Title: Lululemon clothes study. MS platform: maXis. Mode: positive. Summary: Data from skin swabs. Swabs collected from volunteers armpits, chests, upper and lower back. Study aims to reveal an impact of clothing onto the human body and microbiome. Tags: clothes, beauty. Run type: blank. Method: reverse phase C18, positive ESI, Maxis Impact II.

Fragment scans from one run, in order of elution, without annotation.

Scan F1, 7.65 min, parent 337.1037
<253.1413, 12>, <262.1426, 13>, <293.2596, 8>, <319.2457, 10>, <337.1060, 100>

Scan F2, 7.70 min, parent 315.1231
<149.0576, 100>, <150.0559, 20>, <160.1213, 34>, <216.1240, 14>, <272.9326, 18>, <297.2758, 16>

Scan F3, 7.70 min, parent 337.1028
<162.9028, 8>, <255.8471, 7>, <337.1035, 100>

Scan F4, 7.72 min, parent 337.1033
<216.8479, 12>, <219.1267, 7>, <321.2727, 6>, <337.1038, 100>

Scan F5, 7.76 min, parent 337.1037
<203.7751, 3>, <250.9652, 11>, <283.2005, 9>, <335.1914, 7>, <337.1024, 100>

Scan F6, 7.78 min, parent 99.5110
<88.0214, 10>, <91.0078, 34>, <99.5115, 100>

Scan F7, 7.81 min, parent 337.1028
<184.8704, 8>, <219.8679, 12>, <272.8779, 11>, <319.2849, 9>, <335.1598, 9>, <335.1889, 15>, <335.3129, 5>, <337.1053, 100>

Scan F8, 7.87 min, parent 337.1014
<151.0928, 9>, <197.9813, 2>, <202.0002, 9>, <254.2581, 4>, <259.8680, 9>, <335.2146, 6>, <337.1042, 100>

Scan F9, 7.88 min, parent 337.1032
<300.2991, 2>, <335.1739, 6>, <337.1030, 100>

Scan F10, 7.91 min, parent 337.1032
<180.9242, 15>, <219.1002, 17>, <296.0688, 9>, <313.9968, 12>, <318.8607, 7>, <335.1857, 13>, <337.1012, 100>

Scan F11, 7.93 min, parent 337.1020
<308.0229, 5>, <319.2662, 4>, <337.1043, 100>

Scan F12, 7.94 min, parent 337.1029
<225.0357, 16>, <247.1283, 11>, <335.1883, 9>, <335.2430, 14>, <337.1046, 100>

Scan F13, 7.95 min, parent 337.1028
<260.8123, 6>, <274.1719, 6>, <335.1885, 7>, <335.2141, 6>, <337.1049, 100>

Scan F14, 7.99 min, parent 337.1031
<173.1557, 16>, <252.2007, 6>, <276.9785, 9>, <292.1381, 11>, <320.8591, 10>, <335.2284, 5>, <337.1038, 100>

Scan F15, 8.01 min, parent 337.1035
<127.0900, 12>, <218.0466, 12>, <296.2682, 5>, <301.0521, 12>, <331.7085, 8>, <337.1076, 100>

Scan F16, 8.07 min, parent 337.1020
<173.8064, 3>, <254.2864, 10>, <258.8671, 11>, <263.9609, 10>, <319.2883, 8>, <334.3070, 5>, <335.1960, 8>, <335.2544, 9>, <337.1032, 100>

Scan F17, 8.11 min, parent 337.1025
<275.2283, 9>, <335.1850, 7>, <337.1053, 100>

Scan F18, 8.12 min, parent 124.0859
<123.0898, 23>, <124.0351, 21>, <124.0863, 100>

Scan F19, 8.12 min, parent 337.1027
<189.9603, 7>, <207.1413, 12>, <251.1901, 9>, <255.8991, 12>, <266.1495, 11>, <317.2030, 10>, <331.1504, 11>, <337.1067, 100>

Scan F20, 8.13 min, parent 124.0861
<118.8729, 10>, <124.0886, 100>

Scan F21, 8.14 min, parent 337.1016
<177.0848, 9>, <318.1179, 10>, <335.1770, 7>, <337.1057, 100>

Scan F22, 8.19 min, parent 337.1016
<184.2127, 11>, <337.1043, 100>

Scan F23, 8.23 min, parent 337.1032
<168.8668, 15>, <200.8752, 12>, <256.2625, 7>, <331.8756, 10>, <333.6594, 10>, <333.8304, 8>, <335.1343, 16>, <335.2218, 8>, <337.1037, 100>

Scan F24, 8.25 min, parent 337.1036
<107.0350, 13>, <107.9311, 3>, <161.0960, 14>, <186.8603, 12>, <189.2335, 6>, <190.8973, 10>, <256.2590, 9>, <267.1542, 11>, <296.1585, 6>, <298.3044, 9>, <321.2103, 12>, <327.9110, 10>, <337.1036, 100>

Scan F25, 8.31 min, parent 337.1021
<174.9892, 4>, <318.3057, 10>, <319.2800, 8>, <334.9396, 5>, <335.1792, 6>, <337.1044, 100>

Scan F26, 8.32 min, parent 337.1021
<199.2096, 2>, <237.2601, 7>, <248.1180, 9>, <266.1906, 11>, <303.8217, 7>, <319.2800, 11>, <335.1875, 8>, <337.1016, 100>

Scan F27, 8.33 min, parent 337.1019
<93.0689, 11>, <157.1012, 8>, <319.1406, 9>, <335.1905, 11>, <335.2160, 7>, <337.1030, 100>

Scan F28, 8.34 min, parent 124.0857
<123.0736, 14>, <123.1133, 15>, <124.0868, 100>, <124.1119, 16>, <124.1319, 5>

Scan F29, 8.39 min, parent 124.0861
<109.9535, 11>, <124.0876, 100>

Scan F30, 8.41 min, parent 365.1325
<106.0482, 13>, <175.1240, 21>, <231.1774, 19>, <277.8375, 19>, <278.1463, 4>, <307.1848, 16>, <345.9896, 28>, <357.8884, 13>, <361.9954, 12>, <363.0381, 17>, <363.1823, 21>, <365.1344, 100>

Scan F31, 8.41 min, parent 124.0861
<93.9513, 7>, <124.0868, 100>

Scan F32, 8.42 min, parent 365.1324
<116.1185, 21>, <225.1192, 20>, <263.8990, 5>, <295.3019, 11>, <343.3903, 5>, <348.0187, 25>, <349.2681, 9>, <351.2509, 21>, <365.1347, 100>

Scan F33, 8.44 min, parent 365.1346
<162.9028, 26>, <173.1527, 20>, <184.8913, 21>, <223.0916, 24>, <225.1069, 12>, <268.1700, 20>, <320.2274, 13>, <363.1209, 18>, <365.1346, 100>

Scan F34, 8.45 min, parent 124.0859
<123.0877, 10>, <124.0344, 11>, <124.0864, 100>, <124.1100, 12>

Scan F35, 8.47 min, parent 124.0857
<123.0873, 13>, <123.9660, 6>, <124.0237, 11>, <124.0409, 11>, <124.0876, 100>

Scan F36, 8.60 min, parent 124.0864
<83.3468, 11>, <124.0871, 100>

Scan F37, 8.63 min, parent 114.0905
<113.0720, 8>, <113.1609, 5>, <114.0589, 20>, <114.0927, 100>, <114.2227, 17>, <114.4058, 11>

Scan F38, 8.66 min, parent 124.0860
<123.0919, 8>, <123.9618, 4>, <124.0384, 13>, <124.0867, 100>, <124.1370, 5>

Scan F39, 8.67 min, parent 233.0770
<191.9550, 14>, <191.9798, 25>, <233.0802, 100>

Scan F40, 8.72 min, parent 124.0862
<123.0901, 25>, <123.9911, 9>, <124.0177, 15>, <124.0333, 10>, <124.0874, 100>, <124.1531, 10>

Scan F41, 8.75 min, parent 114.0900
<113.0513, 15>, <113.1127, 8>, <114.0930, 100>, <114.1365, 22>

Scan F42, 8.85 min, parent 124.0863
<111.0549, 8>, <124.0868, 100>

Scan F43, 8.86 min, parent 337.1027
<103.1257, 3>, <161.0101, 7>, <238.0653, 16>, <258.8894, 5>, <267.2486, 7>, <305.1362, 6>, <314.9898, 10>, <332.8265, 5>, <334.1394, 5>, <335.2214, 8>, <335.2668, 4>, <337.1049, 100>

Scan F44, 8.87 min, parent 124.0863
<123.9618, 5>, <123.9862, 3>, <124.0367, 13>, <124.0871, 100>

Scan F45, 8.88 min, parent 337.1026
<119.0708, 12>, <173.1505, 5>, <218.8765, 5>, <276.1010, 5>, <291.1452, 2>, <317.1707, 4>, <318.9892, 5>, <334.7584, 4>, <335.2104, 5>, <337.1038, 100>

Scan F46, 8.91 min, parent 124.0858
<84.0354, 4>, <124.0871, 100>

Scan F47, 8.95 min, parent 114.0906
<105.1883, 18>, <114.0918, 100>

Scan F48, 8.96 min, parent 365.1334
<80.9371, 8>, <115.1120, 12>, <117.0905, 10>, <140.1475, 12>, <221.0707, 8>, <255.1152, 11>, <257.2444, 9>, <354.9742, 2>, <362.8480, 4>, <363.2198, 16>, <363.2692, 11>, <365.1333, 100>

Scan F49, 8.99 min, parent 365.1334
<151.0973, 12>, <166.0831, 15>, <184.8835, 16>, <197.0796, 15>, <251.0571, 14>, <264.0382, 7>, <339.8127, 7>, <347.1760, 12>, <363.0002, 14>, <363.1823, 10>, <363.2165, 9>, <363.3228, 4>, <365.1370, 100>

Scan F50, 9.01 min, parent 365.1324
<123.0409, 15>, <183.1006, 8>, <198.0816, 10>, <251.1832, 7>, <285.0437, 3>, <292.9691, 3>, <320.8945, 10>, <328.1593, 9>, <332.2231, 11>, <349.2010, 8>, <361.9118, 7>, <363.1328, 9>, <363.1888, 10>, <363.2292, 14>, <365.1353, 100>

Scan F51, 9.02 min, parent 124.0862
<123.0902, 12>, <123.8441, 3>, <123.9128, 1>, <123.9633, 2>, <124.0446, 3>, <124.0866, 100>, <124.1213, 4>
